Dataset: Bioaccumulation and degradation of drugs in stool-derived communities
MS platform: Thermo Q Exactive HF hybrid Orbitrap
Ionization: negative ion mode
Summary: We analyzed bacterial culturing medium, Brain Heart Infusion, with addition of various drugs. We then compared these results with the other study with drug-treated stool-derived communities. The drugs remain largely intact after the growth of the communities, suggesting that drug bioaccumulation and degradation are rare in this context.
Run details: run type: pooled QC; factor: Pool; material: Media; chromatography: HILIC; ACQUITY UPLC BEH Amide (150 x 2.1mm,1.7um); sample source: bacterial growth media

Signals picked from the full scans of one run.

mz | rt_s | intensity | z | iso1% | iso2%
263.850 | 40 | 2.9e5 | - | - | -
352.009 | 40 | 1.8e5 | - | - | -
131.034 | 40 | 1.1e6 | - | - | -
290.869 | 40 | 8.7e5 | - | - | -
189.858 | 40 | 8.6e5 | - | - | -
255.822 | 40 | 1.8e5 | - | - | -
191.056 | 40 | 1.7e5 | - | - | -
257.819 | 40 | 1.6e5 | - | - | -
191.855 | 40 | 1.4e5 | - | - | -
322.105 | 40 | 1.2e5 | - | - | -
212.884 | 41 | 5.3e5 | - | - | -
320.110 | 41 | 3.2e5 | - | - | -
163.928 | 41 | 2.5e5 | - | - | -
204.070 | 41 | 2.1e5 | - | - | -
141.055 | 41 | 1.9e5 | - | - | -
322.115 | 41 | 1.4e5 | - | - | -
249.922 | 41 | 1.2e5 | - | - | -
404.105 | 41 | 1.2e5 | - | - | -
210.854 | 41 | 1.2e5 | - | - | -
248.922 | 41 | 1.0e6 | - | - | -
114.055 | 41 | 8.0e5 | - | - | -
168.886 | 41 | 7.9e5 | - | - | -
224.909 | 41 | 6.5e5 | - | - | -
207.918 | 41 | 5.8e5 | - | - | -
195.935 | 41 | 4.3e5 | - | - | -
195.953 | 41 | 3.5e5 | - | - | -
306.131 | 41 | 3.2e5 | - | - | -
242.900 | 41 | 2.7e5 | - | - | -
292.896 | 41 | 2.7e5 | - | - | -
385.993 | 41 | 1.5e5 | - | - | -
337.957 | 41 | 1.2e5 | - | - | -
149.027 | 41 | 6.8e5 | - | - | -
264.088 | 41 | 4.5e5 | - | - | -
102.985 | 41 | 4.2e5 | - | - | -
240.902 | 41 | 3.5e5 | - | - | -
213.916 | 41 | 3.1e5 | - | - | -
186.897 | 41 | 2.5e5 | - | - | -
121.076 | 41 | 1.9e5 | - | - | -
149.912 | 41 | 1.6e5 | - | - | -
308.966 | 41 | 1.4e5 | - | - | -
315.099 | 41 | 1.3e5 | - | - | -
124.040 | 42 | 1.2e6 | 1 | 7 | -
245.895 | 42 | 4.9e5 | - | - | -
272.093 | 42 | 2.6e5 | - | - | -
293.097 | 42 | 1.5e5 | - | - | -
239.904 | 42 | 1.2e6 | - | - | -
230.103 | 42 | 1.2e6 | 1 | 10 | -
243.899 | 42 | 1.1e6 | - | - | -
239.067 | 42 | 8.1e5 | - | - | -
157.050 | 42 | 7.5e5 | - | - | -
130.050 | 42 | 4.4e5 | - | - | -
337.993 | 42 | 4.3e5 | - | - | -
189.040 | 42 | 3.3e5 | - | - | -
232.028 | 42 | 3.3e5 | - | - | -
103.919 | 42 | 3.2e5 | - | - | -
366.152 | 42 | 2.7e5 | - | - | -
170.884 | 42 | 2.5e5 | - | - | -
221.078 | 42 | 2.5e5 | - | - | -
162.939 | 42 | 1.8e5 | - | - | -
351.918 | 42 | 1.8e5 | - | - | -
388.136 | 42 | 1.7e5 | - | - | -
60.474 | 42 | 1.7e5 | - | - | -
60.475 | 42 | 1.6e5 | - | - | -
193.910 | 42 | 1.3e5 | - | - | -
111.008 | 43 | 5.4e5 | - | - | -
190.050 | 43 | 4.9e5 | - | - | -
153.019 | 43 | 2.9e5 | - | - | -
122.893 | 43 | 2.8e5 | - | - | -
126.055 | 43 | 2.0e5 | - | - | -
184.007 | 43 | 1.8e5 | - | - | -
63.992 | 43 | 1.6e5 | - | - | -
179.001 | 43 | 1.6e5 | - | - | -
405.199 | 43 | 1.5e5 | - | - | -
249.849 | 43 | 1.2e5 | - | - | -
265.104 | 43 | 7.2e5 | - | - | -
375.190 | 43 | 6.1e5 | - | - | -
168.041 | 43 | 3.8e5 | - | - | -
278.068 | 43 | 3.3e5 | - | - | -
171.946 | 43 | 2.9e5 | - | - | -
144.959 | 43 | 2.6e5 | - | - | -
269.078 | 43 | 2.6e5 | - | - | -
227.140 | 43 | 1.8e5 | - | - | -
243.060 | 43 | 1.5e5 | - | - | -
141.867 | 43 | 1.4e5 | - | - | -
290.009 | 43 | 1.4e5 | - | - | -
207.008 | 43 | 1.3e5 | - | - | -
362.157 | 43 | 1.3e5 | - | - | -
590.247 | 43 | 1.2e5 | - | - | -
188.949 | 44 | 1.2e6 | - | - | -
187.042 | 44 | 1.0e6 | - | - | -
128.017 | 44 | 6.2e5 | - | - | -
157.011 | 44 | 4.0e5 | - | - | -
411.131 | 44 | 3.1e5 | - | - | -
186.045 | 44 | 2.7e5 | - | - | -
172.007 | 44 | 1.8e5 | - | - | -
256.065 | 44 | 1.6e5 | - | - | -
102.055 | 44 | 1.6e5 | - | - | -
209.066 | 44 | 4.4e5 | - | - | -
189.076 | 44 | 3.4e5 | - | - | -
394.141 | 44 | 2.5e5 | - | - | -
292.115 | 44 | 2.1e5 | - | - | -
112.040 | 44 | 2.0e5 | - | - | -
349.116 | 44 | 1.9e5 | 1 | 29 | -
320.074 | 44 | 1.9e5 | - | - | -
280.130 | 44 | 1.6e5 | - | - | -
255.062 | 44 | 1.4e5 | - | - | -
218.013 | 44 | 5.8e5 | - | - | -
216.056 | 44 | 4.2e5 | - | - | -
170.045 | 44 | 1.6e5 | - | - | -
197.093 | 44 | 1.2e5 | - | - | -
184.061 | 45 | 1.4e6 | 1 | 8 | -
172.061 | 45 | 1.3e6 | 1 | 7 | -
125.035 | 45 | 4.5e5 | - | - | -
159.007 | 45 | 2.1e5 | - | - | -
162.838 | 45 | 2.0e5 | - | - | -
385.188 | 45 | 1.5e5 | - | - | -
274.986 | 45 | 1.3e5 | - | - | -
97.029 | 45 | 1.2e5 | - | - | -
368.219 | 45 | 1.2e5 | - | - | -
130.058 | 45 | 6.3e5 | - | - | -
250.072 | 45 | 5.8e5 | - | - | -
246.067 | 45 | 5.7e5 | - | - | -
183.035 | 45 | 4.9e5 | - | - | -
175.097 | 45 | 4.2e5 | - | - | -
155.011 | 45 | 3.6e5 | - | - | -
332.125 | 45 | 3.1e5 | - | - | -
184.097 | 45 | 3.0e5 | - | - | -
249.098 | 45 | 1.7e5 | - | - | -
242.093 | 45 | 1.3e5 | - | - | -
289.121 | 45 | 1.3e5 | - | - | -
231.051 | 45 | 1.2e5 | - | - | -
119.034 | 46 | 1.4e6 | - | - | -
94.994 | 46 | 1.1e6 | - | - | -
180.066 | 46 | 6.9e5 | - | - | -
527.251 | 46 | 5.3e5 | 1 | 25 | -
71.013 | 46 | 4.5e5 | - | - | -
286.120 | 46 | 3.1e5 | - | - | -
147.026 | 46 | 3.0e5 | - | - | -
145.031 | 46 | 2.7e5 | - | - | -
190.017 | 46 | 2.5e5 | - | - | -
152.035 | 46 | 2.5e5 | - | - | -
268.060 | 46 | 2.2e5 | - | - | -
342.172 | 46 | 2.0e5 | - | - | -
129.030 | 46 | 1.9e5 | - | - | -
91.054 | 46 | 1.9e5 | - | - | -
291.200 | 46 | 1.8e5 | - | - | -
129.083 | 46 | 1.7e5 | - | - | -
233.028 | 46 | 1.6e5 | - | - | -
317.078 | 46 | 1.5e5 | - | - | -
289.141 | 46 | 1.3e5 | - | - | -
207.069 | 46 | 1.2e5 | - | - | -
82.953 | 46 | 1.3e6 | - | - | -
87.044 | 46 | 9.8e5 | - | - | -
250.108 | 46 | 7.9e5 | 1 | 11 | -
245.093 | 46 | 5.3e5 | - | - | -
290.034 | 46 | 3.3e5 | - | - | -
127.000 | 46 | 3.1e5 | - | - | -
243.099 | 46 | 2.8e5 | - | - | -
277.184 | 46 | 2.3e5 | - | - | -
386.198 | 46 | 1.8e5 | - | - | -
235.003 | 46 | 1.4e5 | - | - | -
134.864 | 46 | 1.3e5 | - | - | -
253.119 | 46 | 1.2e5 | - | - | -
253.002 | 47 | 9.4e5 | - | - | -
303.125 | 47 | 4.2e5 | - | - | -
411.103 | 47 | 3.5e5 | - | - | -
230.960 | 47 | 3.0e5 | - | - | -
216.930 | 47 | 2.7e5 | - | - | -
261.098 | 47 | 2.2e5 | - | - | -
345.135 | 47 | 1.8e5 | - | - | -
345.921 | 47 | 1.6e5 | - | - | -
434.198 | 47 | 1.5e5 | - | - | -
267.099 | 47 | 1.3e6 | 1 | 14 | -
173.056 | 47 | 2.0e5 | - | - | -
137.035 | 47 | 1.3e5 | - | - | -
174.077 | 47 | 1.2e6 | - | - | -
138.055 | 47 | 3.0e5 | - | - | -
358.167 | 47 | 2.5e5 | - | - | -
201.088 | 48 | 5.6e5 | - | - | -
255.135 | 48 | 4.8e5 | - | - | -
496.283 | 48 | 3.6e5 | - | - | -
208.061 | 48 | 3.1e5 | - | - | -
317.125 | 48 | 3.0e5 | - | - | -
237.041 | 48 | 2.5e5 | - | - | -
132.867 | 48 | 2.3e5 | - | - | -
195.077 | 48 | 2.0e5 | - | - | -
343.924 | 48 | 1.5e5 | - | - | -
329.140 | 48 | 1.5e5 | - | - | -
245.049 | 48 | 1.3e5 | - | - | -
289.093 | 48 | 1.3e5 | - | - | -
208.995 | 48 | 1.3e5 | - | - | -
381.019 | 48 | 1.3e5 | - | - | -
376.157 | 48 | 9.9e5 | 1 | 24 | -
329.013 | 48 | 8.0e5 | - | - | -
84.950 | 48 | 7.8e5 | - | - | -
283.008 | 48 | 5.0e5 | - | - | -
153.041 | 48 | 5.0e5 | - | - | -
467.097 | 48 | 4.7e5 | - | - | -
362.141 | 48 | 4.4e5 | - | - | -
232.119 | 48 | 4.4e5 | - | - | -
297.075 | 48 | 4.0e5 | - | - | -
187.061 | 48 | 3.9e5 | - | - | -
324.010 | 48 | 3.5e5 | 1 | 33 | -
184.080 | 48 | 3.4e5 | - | - | -
420.183 | 48 | 2.5e5 | - | - | -
169.017 | 48 | 2.0e5 | - | - | -
394.199 | 48 | 1.9e5 | - | - | -
363.146 | 48 | 1.8e5 | - | - | -
315.156 | 48 | 1.7e5 | - | - | -
154.050 | 48 | 1.4e5 | - | - | -
311.125 | 48 | 1.3e5 | - | - | -
240.088 | 48 | 1.2e5 | - | - | -
152.071 | 48 | 1.2e5 | - | - | -
309.101 | 49 | 1.3e6 | 1 | 14 | -
196.061 | 49 | 1.0e6 | 1 | 14 | -
389.154 | 49 | 9.1e5 | 1 | 19 | -
301.141 | 49 | 8.0e5 | - | - | -
219.059 | 49 | 7.1e5 | - | - | -
251.070 | 49 | 6.1e5 | - | - | -
366.166 | 49 | 5.2e5 | - | - | -
255.018 | 49 | 5.0e5 | - | - | -
246.078 | 49 | 3.6e5 | - | - | -
197.056 | 49 | 3.1e5 | - | - | -
156.030 | 49 | 3.0e5 | - | - | -
370.016 | 49 | 2.9e5 | 1 | 41 | -
354.082 | 49 | 2.7e5 | - | - | -
183.780 | 49 | 2.6e5 | - | - | -
182.388 | 49 | 2.4e5 | - | - | -
221.056 | 49 | 2.3e5 | - | - | -
605.182 | 49 | 2.1e5 | - | - | -
266.115 | 49 | 2.1e5 | - | - | -
80.964 | 49 | 2.0e5 | - | - | -
491.251 | 49 | 2.0e5 | - | - | -
439.257 | 49 | 1.7e5 | - | - | -
179.034 | 49 | 1.5e5 | - | - | -
459.136 | 49 | 1.5e5 | - | - | -
229.083 | 49 | 1.4e5 | - | - | -
274.094 | 49 | 1.4e5 | - | - | -
226.093 | 49 | 1.3e5 | - | - | -
136.070 | 49 | 1.3e5 | - | - | -
287.114 | 49 | 1.2e5 | - | - | -
313.032 | 49 | 1.2e5 | - | - | -
374.144 | 49 | 1.0e6 | 1 | 23 | -
216.087 | 49 | 1.0e6 | 1 | 9 | -
295.110 | 49 | 7.3e5 | - | - | -
331.156 | 49 | 6.6e5 | - | - | -
217.108 | 49 | 4.4e5 | - | - | -
328.157 | 49 | 4.0e5 | - | - | -
121.029 | 49 | 3.9e5 | - | - | -
227.089 | 49 | 3.5e5 | - | - | -
189.040 | 49 | 2.8e5 | - | - | -
245.067 | 49 | 2.4e5 | - | - | -
233.012 | 49 | 2.3e5 | - | - | -
179.038 | 49 | 2.2e5 | - | - | -
232.028 | 49 | 2.2e5 | - | - | -
509.209 | 49 | 1.9e5 | - | - | -
303.083 | 49 | 1.9e5 | - | - | -
316.119 | 49 | 1.6e5 | - | - | -
157.014 | 49 | 1.5e5 | - | - | -
255.088 | 49 | 1.3e5 | - | - | -
219.087 | 49 | 1.3e5 | - | - | -
239.104 | 49 | 1.2e5 | - | - | -
243.135 | 49 | 7.1e5 | - | - | -
151.006 | 49 | 6.7e5 | - | - | -
127.039 | 49 | 6.3e5 | - | - | -
112.016 | 49 | 5.1e5 | - | - | -
257.078 | 49 | 3.1e5 | - | - | -
357.167 | 49 | 2.9e5 | - | - | -
248.060 | 49 | 2.9e5 | - | - | -
441.168 | 49 | 2.5e5 | - | - | -
215.056 | 49 | 2.5e5 | - | - | -
372.182 | 49 | 2.3e5 | - | - | -
413.210 | 49 | 2.3e5 | - | - | -
325.141 | 49 | 2.3e5 | - | - | -
271.166 | 49 | 2.0e5 | - | - | -
149.024 | 49 | 1.9e5 | - | - | -
269.151 | 49 | 1.7e5 | - | - | -
212.093 | 49 | 1.6e5 | - | - | -
263.035 | 49 | 1.4e5 | - | - | -
272.114 | 49 | 1.4e5 | - | - | -
196.098 | 49 | 1.3e5 | - | - | -
218.997 | 49 | 1.3e5 | - | - | -
303.109 | 49 | 1.2e5 | - | - | -
154.087 | 49 | 1.2e5 | - | - | -
188.092 | 50 | 1.4e6 | - | - | -
229.119 | 50 | 1.1e6 | 1 | 10 | -
480.172 | 50 | 6.6e5 | 1 | 27 | -
425.209 | 50 | 5.4e5 | - | - | -
283.130 | 50 | 5.3e5 | 1 | 24 | -
254.067 | 50 | 5.0e5 | - | - | -
194.045 | 50 | 4.7e5 | - | - | -
246.991 | 50 | 3.2e5 | - | - | -
171.029 | 50 | 2.6e5 | - | - | -
237.096 | 50 | 2.2e5 | - | - | -
260.078 | 50 | 1.9e5 | - | - | -
173.003 | 50 | 1.8e5 | - | - | -
72.774 | 50 | 1.6e5 | - | - | -
72.775 | 50 | 1.4e5 | - | - | -
293.055 | 50 | 1.2e5 | - | - | -
231.087 | 50 | 1.1e6 | - | - | -
287.125 | 50 | 4.0e5 | - | - | -
256.950 | 50 | 3.2e5 | - | - | -
182.028 | 50 | 3.0e5 | - | - | -
200.056 | 50 | 2.7e5 | - | - | -
199.061 | 50 | 2.6e5 | - | - | -
217.071 | 50 | 2.5e5 | - | - | -
247.109 | 50 | 1.8e5 | - | - | -
446.292 | 50 | 1.8e5 | - | - | -
315.922 | 50 | 1.7e5 | - | - | -
133.991 | 50 | 1.7e5 | - | - | -
155.001 | 50 | 1.5e5 | - | - | -
212.056 | 50 | 1.4e5 | - | - | -
286.177 | 50 | 1.3e5 | - | - | -
242.067 | 50 | 1.3e5 | - | - | -
103.003 | 50 | 1.3e5 | - | - | -
292.115 | 50 | 1.2e5 | - | - | -
232.081 | 50 | 1.2e5 | - | - | -
342.204 | 51 | 9.1e5 | 1 | 22 | -
183.034 | 51 | 4.0e5 | - | - | -
425.173 | 51 | 4.0e5 | - | - | -
257.067 | 51 | 3.7e5 | - | - | -
303.099 | 51 | 2.6e5 | - | - | -
215.067 | 51 | 2.4e5 | - | - | -
102.019 | 51 | 2.3e5 | - | - | -
424.225 | 51 | 2.1e5 | - | - | -
290.107 | 51 | 1.9e5 | - | - | -
304.047 | 51 | 1.7e5 | - | - | -
335.034 | 51 | 1.4e5 | - | - | -
340.188 | 51 | 1.4e5 | - | - | -
297.109 | 51 | 1.3e5 | - | - | -
308.998 | 51 | 1.2e5 | - | - | -
301.012 | 51 | 1.2e5 | - | - | -
115.039 | 51 | 1.1e6 | - | - | -
123.044 | 51 | 2.9e5 | - | - | -
186.077 | 51 | 2.9e5 | - | - | -
135.010 | 51 | 2.9e5 | - | - | -
169.050 | 51 | 2.5e5 | - | - | -
148.043 | 51 | 2.3e5 | - | - | -
288.109 | 51 | 2.2e5 | - | - | -
217.065 | 51 | 2.0e5 | - | - | -
321.110 | 51 | 1.4e5 | - | - | -
171.046 | 51 | 1.3e5 | - | - | -
134.046 | 52 | 7.8e5 | - | - | -
231.077 | 52 | 7.5e5 | - | - | -
332.059 | 52 | 6.7e5 | - | - | -
114.019 | 52 | 5.4e5 | - | - | -
129.019 | 52 | 4.1e5 | - | - | -
167.034 | 52 | 4.0e5 | - | - | -
262.097 | 52 | 3.8e5 | - | - | -
253.083 | 52 | 3.6e5 | - | - | -
173.926 | 52 | 2.1e5 | - | - | -
237.088 | 52 | 2.0e5 | - | - | -
359.078 | 52 | 2.0e5 | - | - | -
361.096 | 52 | 1.9e5 | - | - | -
325.119 | 52 | 1.2e6 | 1 | 19 | -
389.052 | 52 | 6.3e5 | 1 | 16 | -
194.996 | 52 | 4.3e5 | - | - | -
334.056 | 52 | 2.4e5 | - | - | -
199.072 | 52 | 2.0e5 | - | - | -
160.935 | 52 | 1.6e5 | - | - | -
371.125 | 52 | 1.2e5 | - | - | -
272.125 | 52 | 7.4e5 | 1 | 12 | -
296.082 | 52 | 4.1e5 | - | - | -
182.045 | 52 | 4.1e5 | - | - | -
304.079 | 52 | 3.3e5 | - | - | -
75.008 | 52 | 2.5e5 | - | - | -
89.004 | 52 | 2.0e5 | - | - | -
105.016 | 52 | 2.0e5 | - | - | -
567.247 | 52 | 1.6e5 | - | - | -
139.051 | 52 | 1.3e5 | - | - | -
143.045 | 53 | 2.3e5 | - | - | -
601.159 | 53 | 2.2e5 | - | - | -
239.997 | 53 | 1.8e5 | - | - | -
104.020 | 53 | 1.3e5 | - | - | -
241.083 | 53 | 1.3e6 | 1 | 11 | 21
538.209 | 53 | 6.0e5 | 1 | 33 | -
173.062 | 53 | 3.0e5 | - | - | -
308.081 | 53 | 1.6e5 | - | - | -
468.247 | 54 | 9.7e5 | 1 | 22 | -
318.110 | 54 | 7.8e5 | 1 | 20 | -
341.044 | 54 | 7.1e5 | 1 | 15 | -
286.141 | 54 | 6.9e5 | - | - | -
355.076 | 54 | 4.7e5 | - | - | -
301.083 | 54 | 2.3e5 | - | - | -
169.098 | 54 | 2.0e5 | - | - | -
325.044 | 54 | 1.4e5 | - | - | -
272.104 | 54 | 1.1e6 | 1 | 17 | -
169.061 | 54 | 8.4e5 | - | - | -
483.211 | 54 | 6.9e5 | 1 | 30 | -
309.109 | 54 | 6.8e5 | - | - | -
277.096 | 54 | 4.7e5 | - | - | -
60.280 | 54 | 4.3e5 | - | - | -
197.129 | 54 | 4.2e5 | - | - | -
276.112 | 54 | 2.8e5 | - | - | -
181.098 | 54 | 2.7e5 | - | - | -
279.057 | 54 | 2.3e5 | - | - | -
537.166 | 54 | 2.2e5 | - | - | -
386.157 | 54 | 2.1e5 | - | - | -
204.087 | 54 | 1.9e5 | - | - | -
269.114 | 54 | 1.8e5 | - | - | -
